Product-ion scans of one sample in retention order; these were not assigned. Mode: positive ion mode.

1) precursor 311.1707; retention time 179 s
311.170 100, 309.152 24, 137.033 6, 107.053 5, 309.115 5, 146.000 5, 189.069 5, 93.037 5, 131.055 4, 235.043 4

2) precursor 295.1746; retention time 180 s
295.174 100, 293.158 11, 164.011 7, 214.066 5, 189.021 3, 135.052 3, 159.091 3, 143.058 3, 192.005 3, 133.072 3

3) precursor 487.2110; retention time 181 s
487.211 100, 335.085 15, 355.161 6, 295.173 4, 485.199 2, 267.064 2, 336.096 2, 485.231 2, 241.099 2, 484.301 1, 309.098 1, 356.165 1, 293.163 1

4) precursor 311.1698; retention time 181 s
311.171 100, 309.154 42, 121.037 9, 293.153 7, 133.073 5, 145.075 5, 309.122 5, 121.068 5, 202.029 5, 109.030 4

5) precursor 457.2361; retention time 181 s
457.236 100, 455.220 20, 277.162 15, 279.179 12, 385.179 3, 280.182 3, 203.035 3, 86.025 2, 278.169 2, 147.091 2, 295.171 2, 195.076 2

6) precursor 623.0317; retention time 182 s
623.032 100, 540.004 87, 477.986 36, 558.015 27, 393.963 23, 475.990 22, 455.982 18, 413.971 13, 415.965 13, 331.943 11, 541.008 10, 351.951 8, 289.930 6, 457.979 5, 329.945 5, 269.922 4, 373.955 4, 287.933 4, 395.959 4, 478.983 4, 559.018 4

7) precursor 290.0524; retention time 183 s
226.031 100, 153.016 64, 216.046 45, 254.028 39, 244.043 34, 290.052 34, 227.037 28, 228.046 19, 152.008 16, 272.040 15, 164.009 15, 136.011 13, 124.009 13, 137.019 11, 120.998 10, 170.036 10, 198.034 10, 262.055 9, 199.041 9, 109.020 9, 245.050 9, 182.038 8, 200.048 8, 154.039 7, 183.044 6, 214.030 6, 154.021 6, 217.050 6

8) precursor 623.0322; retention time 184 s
623.032 100, 540.003 84, 477.984 30, 558.015 25, 393.963 18, 475.988 16, 455.982 16, 415.966 12, 413.969 11, 541.006 9, 331.943 9, 351.950 7, 289.929 6, 457.978 5, 395.959 4, 373.956 4, 269.922 4

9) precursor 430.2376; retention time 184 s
216.104 100, 159.040 34, 115.008 17, 123.087 16, 217.107 13, 430.236 9, 242.122 6, 102.058 6, 84.044 6, 99.011 5

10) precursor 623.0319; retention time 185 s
623.032 100, 540.003 88, 477.986 35, 558.015 28, 393.963 23, 475.989 20, 455.983 18, 413.970 14, 415.966 13, 331.943 11, 541.008 10, 351.950 10, 289.930 7, 457.978 6, 478.983 5, 353.947 4, 269.922 4, 373.956 4, 395.959 4, 333.940 4, 125.963 4, 329.946 4, 559.017 4, 291.926 4

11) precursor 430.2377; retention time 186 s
216.103 100, 159.039 38, 123.087 20, 115.008 14, 217.107 13, 430.238 12, 102.057 8, 242.121 6, 99.010 6, 84.045 4

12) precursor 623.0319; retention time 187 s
623.032 100, 540.004 84, 477.985 31, 558.015 27, 393.963 21, 475.989 19, 455.983 17, 415.965 14, 413.971 13, 331.942 12, 541.007 10, 351.950 7, 457.979 6, 289.929 6, 353.946 4, 290.915 4, 329.947 4, 395.957 4, 269.922 4, 333.938 4, 291.925 4, 478.982 4, 287.934 4, 373.956 4, 559.016 3

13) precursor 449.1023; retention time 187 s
303.037 100, 304.041 19, 287.041 15

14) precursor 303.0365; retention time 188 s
303.036 100, 152.993 18, 229.030 16, 257.028 10, 285.028 9, 164.995 8, 201.036 7, 136.994 6, 137.033 5, 173.038 5, 163.014 5, 131.060 4, 119.055 4, 121.000 3, 275.039 3, 156.934 3, 212.015 3, 93.038 3, 157.079 3, 219.038 3, 110.975 3, 179.046 3, 147.089 3, 183.005 3, 256.060 3, 181.036 2, 247.043 2

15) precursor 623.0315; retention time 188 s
623.032 100, 540.004 85, 477.984 35, 558.015 29, 393.963 21, 475.988 19, 455.983 18, 415.966 13, 413.971 11, 541.006 11, 331.942 10, 351.950 7, 289.930 6, 457.978 5, 353.945 4, 333.938 4, 373.956 4, 125.962 4, 329.947 4

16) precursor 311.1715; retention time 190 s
311.170 100, 309.154 22, 105.039 8, 123.049 7, 137.068 7, 233.101 7, 120.026 6, 98.940 6, 147.054 6, 153.066 5, 202.028 5, 119.055 5, 219.047 5, 109.069 4, 121.071 4, 164.007 4, 134.070 4, 149.069 4

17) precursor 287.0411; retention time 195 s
287.041 100, 152.993 16, 164.994 7, 120.999 6, 213.035 5, 258.038 3, 231.047 3, 136.995 3, 259.041 3, 157.042 3, 147.016 2, 183.008 2, 269.032 2, 171.020 2, 203.014 2, 241.032 2, 133.001 1, 91.018 1, 145.039 1, 123.051 1, 110.976 1, 229.052 1, 164.014 1, 148.020 1, 105.001 1, 145.073 1, 105.037 1, 185.037 1

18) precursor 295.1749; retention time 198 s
295.174 100, 91.019 12, 293.160 9, 98.941 5, 293.121 5, 176.985 4, 158.970 4, 93.034 4, 142.975 3, 237.008 3, 170.973 3, 173.107 3, 177.025 3

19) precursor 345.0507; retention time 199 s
330.025 100, 313.022 81, 345.052 67, 315.000 62, 314.028 34, 285.026 29, 316.008 19, 331.032 17, 329.017 14, 299.001 14, 271.010 11, 301.020 10, 269.995 8, 231.011 8, 287.003 7, 312.009 7, 253.069 7, 296.991 6, 121.072 6, 343.172 6, 332.030 6, 259.007 6, 225.115 6, 240.996 6, 95.050 6, 131.056 6, 119.054 5

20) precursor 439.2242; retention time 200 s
439.223 100, 369.180 12, 259.151 5, 437.212 4, 437.248 4, 277.165 3, 370.190 2, 203.032 2, 260.156 1, 222.092 1, 105.037 1, 109.032 1, 165.068 1, 180.048 1, 141.041 1, 166.023 1, 154.060 1, 201.063 1, 423.221 1, 185.020 1, 167.043 1, 173.106 1, 400.218 1, 162.039 1, 257.055 1

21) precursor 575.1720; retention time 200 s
575.172 100, 317.072 24, 281.063 9, 172.997 5, 318.077 4, 443.124 3, 531.181 3, 573.312 2, 295.176 2, 573.261 2, 275.061 2, 229.051 2, 282.066 2, 572.034 2, 572.277 2, 444.128 1, 319.075 1, 345.155 1, 573.200 1, 185.018 1, 195.079 1, 467.111 1, 191.012 1, 256.081 1

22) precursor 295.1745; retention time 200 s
295.175 100, 293.157 24, 91.019 8, 158.971 7, 93.035 6, 182.975 6, 119.053 5, 98.942 5, 161.071 5, 105.036 5, 144.055 5, 193.021 5, 200.988 4, 217.034 4, 145.074 4

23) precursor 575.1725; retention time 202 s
575.172 100, 317.072 26, 281.063 12, 172.997 6, 573.286 4, 318.074 4, 184.050 2, 287.039 2, 444.129 2, 180.042 2, 166.031 2, 217.027 2, 293.119 2, 343.129 2, 365.110 2, 282.065 2, 173.999 2, 515.216 1, 171.002 1, 266.050 1, 213.103 1

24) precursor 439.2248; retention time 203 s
439.225 100, 369.178 12, 437.207 11, 203.031 8, 277.165 4, 259.153 3, 208.075 2, 161.071 2, 121.071 2, 151.052 1, 94.978 1, 114.097 1, 286.020 1, 261.168 1, 436.246 1, 199.131 1, 148.997 1, 106.034 1, 161.110 1, 169.024 1, 377.061 1, 95.052 1, 215.044 1

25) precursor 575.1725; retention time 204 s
575.173 100, 317.073 38, 172.997 12, 281.062 12, 573.288 10, 282.069 10, 318.083 7, 131.055 5, 365.191 5, 400.143 5, 572.035 5, 245.055 5, 403.098 5

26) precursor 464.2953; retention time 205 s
464.295 100, 462.201 8, 195.006 7, 151.088 6, 145.073 6, 351.216 6, 137.032 5, 208.102 5, 203.124 5, 462.273 5, 91.021 5, 222.093 5, 251.115 5, 187.091 4, 135.093 4

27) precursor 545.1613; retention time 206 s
545.160 100, 317.073 29, 543.304 9, 251.052 5, 109.033 4, 177.032 3, 542.290 3, 542.315 3, 485.298 3, 503.268 3, 403.194 3, 229.053 3, 543.236 3, 208.074 3, 413.118 2, 369.071 2, 509.163 2, 261.100 2, 141.049 2, 149.032 2, 166.025 2, 215.089 2

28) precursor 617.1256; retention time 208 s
617.126 100, 540.004 84, 331.067 36, 477.984 27, 558.012 24, 147.018 20, 393.964 18, 475.989 18, 309.024 17, 455.985 16, 415.965 13, 331.942 10, 308.016 9, 413.969 7, 332.072 7, 457.979 6, 351.950 5, 379.022 5, 287.043 5, 289.929 4, 291.925 4, 391.966 4

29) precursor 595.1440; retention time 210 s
147.017 100, 287.041 33, 148.021 10, 291.073 6, 119.019 5, 288.045 5

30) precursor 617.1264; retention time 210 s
540.003 100, 617.126 99, 331.068 40, 477.984 33, 558.015 30, 393.961 25, 475.990 23, 455.982 20, 413.970 18, 147.017 17, 309.024 17, 308.019 14, 415.966 14, 331.943 11, 457.978 8, 351.948 8, 332.071 7, 287.043 7, 373.957 6, 289.931 6, 269.924 4, 287.934 4, 379.025 4

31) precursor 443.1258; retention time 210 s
443.124 100, 172.997 68, 281.064 48, 282.069 14, 190.001 9, 173.998 7, 147.018 4, 441.230 3, 280.055 3, 185.018 3, 143.057 3

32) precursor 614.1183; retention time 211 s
331.068 100, 309.024 34, 147.017 32, 287.039 15, 308.017 11, 332.071 10, 148.019 8, 379.025 6, 293.162 5, 361.012 5

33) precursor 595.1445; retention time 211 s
147.017 100, 287.041 60, 288.044 12, 148.021 11, 119.018 6

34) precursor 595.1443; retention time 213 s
147.017 100, 287.041 57, 148.020 11, 288.046 9, 119.019 8

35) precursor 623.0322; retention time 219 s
623.033 100, 540.005 92, 477.985 34, 558.015 28, 475.989 22, 393.963 21, 455.983 19, 415.966 14, 413.970 13, 331.943 11, 541.007 10, 351.949 8, 457.981 7, 289.930 6, 290.914 5, 353.945 5, 333.938 4, 329.947 4, 478.985 4, 291.925 4, 395.958 4, 287.934 4, 373.956 4, 559.018 4, 269.923 4

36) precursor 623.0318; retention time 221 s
623.032 100, 540.004 90, 477.986 37, 558.016 27, 393.963 21, 475.989 21, 455.983 18, 413.970 15, 415.967 14, 331.944 11, 541.009 9, 351.951 7, 289.929 7, 269.923 5, 457.979 5, 125.962 5, 395.958 5, 329.947 4, 353.948 4, 290.913 4

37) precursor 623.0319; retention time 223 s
623.031 100, 540.004 86, 477.986 33, 558.015 31, 393.963 20, 475.989 19, 455.981 17, 415.965 12, 413.970 12, 331.942 11, 541.007 10, 351.949 8, 289.929 7, 457.978 6, 353.945 5, 290.914 4, 269.922 4, 287.933 4

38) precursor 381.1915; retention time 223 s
222.093 100, 166.025 36, 180.043 14, 223.098 7, 379.189 7, 379.236 7, 204.080 6, 347.169 6, 149.028 5, 167.028 5, 179.081 5, 163.085 5, 123.012 4

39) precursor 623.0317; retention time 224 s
623.032 100, 540.004 90, 477.985 38, 558.015 29, 393.962 22, 475.989 20, 455.983 18, 415.965 14, 413.971 12, 331.942 11, 541.006 10, 351.948 8, 289.930 6, 457.978 6, 395.957 5, 478.986 5, 353.945 5, 291.925 4, 269.921 4, 373.953 4

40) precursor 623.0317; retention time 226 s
623.032 100, 540.004 91, 477.985 33, 558.015 29, 475.989 21, 393.963 20, 455.982 19, 413.971 14, 415.966 13, 331.943 12, 541.006 9, 351.951 9, 289.929 6, 457.978 5, 353.944 5, 329.946 4, 290.913 4, 269.923 4, 373.956 4, 395.958 4, 478.984 4

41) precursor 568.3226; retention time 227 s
184.050 100, 565.329 10, 527.300 5, 104.075 5

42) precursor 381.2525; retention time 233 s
381.252 100, 379.236 18, 191.121 7, 97.033 6, 145.073 6, 129.038 6, 131.054 6, 154.053 6, 289.093 6

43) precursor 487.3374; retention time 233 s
487.339 100, 173.108 24, 485.288 20, 201.144 18, 119.056 18, 205.137 16, 135.090 15, 159.093 15, 187.126 14, 133.073 13, 233.135 13, 469.325 13, 121.069 12, 485.238 12, 185.112 12, 203.123 11, 145.074 11, 171.090 11, 109.070 10, 469.286 10, 173.072 10, 163.123 10, 189.108 10, 163.088 9, 423.292 9, 107.053 9, 470.332 9, 149.069 9

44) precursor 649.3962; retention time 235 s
487.335 100, 488.343 39, 147.017 21, 469.328 14, 646.366 13, 647.355 12, 433.309 6, 203.121 6, 485.321 6, 307.138 5, 107.052 5, 489.349 5, 205.064 5, 317.203 4, 486.329 4, 405.316 4

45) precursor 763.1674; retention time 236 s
477.111 100, 147.017 58, 478.115 28, 763.167 14, 169.002 7, 148.022 7, 479.117 6

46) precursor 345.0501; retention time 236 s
330.025 100, 313.022 77, 345.050 72, 315.001 48, 285.027 32, 314.028 22, 331.031 18, 299.006 11, 316.006 11, 95.051 11, 287.006 10, 229.030 9, 312.013 9, 242.004 8, 271.009 8, 329.015 8, 270.003 7, 240.998 7, 184.107 5, 215.013 5, 218.036 5, 201.034 5, 268.992 4, 251.026 4, 302.028 4

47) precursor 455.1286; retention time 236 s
147.017 100, 148.022 13, 119.019 11, 131.056 8, 105.036 7, 109.070 7, 137.102 6, 147.091 6, 201.145 5, 193.078 5, 173.071 5, 175.126 5, 237.110 5, 189.142 5, 213.140 5, 215.123 5, 157.075 4, 379.014 4, 377.237 4, 96.053 4, 159.053 4, 119.056 4, 453.308 4, 153.067 4, 199.129 4, 225.144 4

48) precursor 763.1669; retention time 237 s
477.111 100, 147.017 45, 478.113 35, 763.166 15, 148.021 7, 169.004 6, 313.055 5, 479.117 5

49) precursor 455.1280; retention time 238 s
147.017 100, 149.107 13, 148.023 12, 119.019 11, 171.095 11, 105.036 9, 133.071 9, 187.126 8, 185.111 8, 191.085 8, 121.036 8, 109.034 8, 147.053 8, 123.053 7, 199.128 7, 151.086 7, 229.144 7, 156.067 7, 185.070 7, 107.055 6, 209.109 6, 123.088 6, 198.117 6, 211.131 5, 109.071 5, 184.051 5, 175.087 5, 267.150 5

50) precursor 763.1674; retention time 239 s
477.111 100, 147.017 41, 478.113 29, 763.165 12, 313.055 6, 479.111 6

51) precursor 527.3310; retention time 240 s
527.331 100, 525.315 29, 429.289 4, 256.080 4, 463.303 3, 485.286 3, 159.092 2, 139.082 2, 484.350 2, 173.108 2, 180.076 2, 483.310 2, 95.052 2, 315.145 2, 511.298 2, 325.103 2, 364.099 2, 149.104 2, 175.051 1, 199.093 1, 203.122 1, 175.095 1, 509.305 1

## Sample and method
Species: Trachymyrmex septentrionalis and its fungal garden
Acquired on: impact HD
Latitude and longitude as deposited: 35.86 N, 78.76 W
Material: fungus garden
Extract: dichloromethane:methanol 2:1
Study: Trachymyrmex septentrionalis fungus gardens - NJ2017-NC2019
